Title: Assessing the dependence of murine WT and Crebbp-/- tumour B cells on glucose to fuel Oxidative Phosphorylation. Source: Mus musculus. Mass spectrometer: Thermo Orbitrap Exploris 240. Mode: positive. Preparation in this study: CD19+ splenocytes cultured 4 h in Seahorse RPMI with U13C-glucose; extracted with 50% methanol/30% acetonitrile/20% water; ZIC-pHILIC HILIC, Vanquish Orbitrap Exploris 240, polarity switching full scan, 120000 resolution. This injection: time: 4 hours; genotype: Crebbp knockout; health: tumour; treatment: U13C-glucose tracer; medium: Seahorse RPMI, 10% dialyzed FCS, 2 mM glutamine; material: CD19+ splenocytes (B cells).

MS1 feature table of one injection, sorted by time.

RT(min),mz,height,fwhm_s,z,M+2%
7.86,394.189,7.9e4,8,-,-
7.86,216.123,7.0e4,21,-,-
7.86,855.540,6.5e4,9,-,-
7.86,405.173,6.1e4,21,-,-
7.86,204.123,5.6e4,14,-,-
7.86,424.363,5.3e4,20,-,-
7.88,146.093,3.3e5,6,-,-
7.88,149.083,2.2e5,10,-,-
7.88,463.146,1.9e5,6,-,-
7.88,516.122,1.4e5,6,-,-
7.88,131.047,1.3e5,12,-,-
7.88,447.169,1.3e5,7,-,-
7.88,485.128,9.4e4,4,-,-
7.88,529.287,5.9e4,16,-,-
7.89,175.123,5.2e5,19,-,-
7.89,323.094,1.2e5,9,-,-
7.89,855.841,9.2e4,18,-,-
7.89,528.165,7.0e4,6,-,-
7.91,116.034,1.7e5,7,-,-
7.91,581.141,1.6e5,8,-,-
7.91,855.741,1.0e5,8,-,-
7.91,586.157,8.3e4,8,-,-
7.91,212.034,8.2e4,9,-,-
7.91,521.138,7.2e4,8,-,-
7.91,132.102,6.8e4,43,-,-
7.91,160.108,6.8e4,10,-,-
7.91,433.153,6.4e4,6,-,-
7.91,89.071,5.6e4,4,-,-
7.91,512.187,5.2e4,6,-,-
7.92,564.175,1.0e6,9,1,13
7.92,87.055,4.7e5,9,-,-
7.92,352.084,2.4e5,8,-,-
7.92,375.069,1.7e5,11,-,-
7.92,351.081,1.6e5,10,-,-
7.92,303.061,1.3e5,6,-,-
7.92,301.112,1.3e5,7,-,-
7.92,449.131,1.0e5,6,-,-
7.92,301.099,1.0e5,9,-,-
7.92,695.134,9.0e4,6,-,-
7.92,287.084,7.4e4,6,-,-
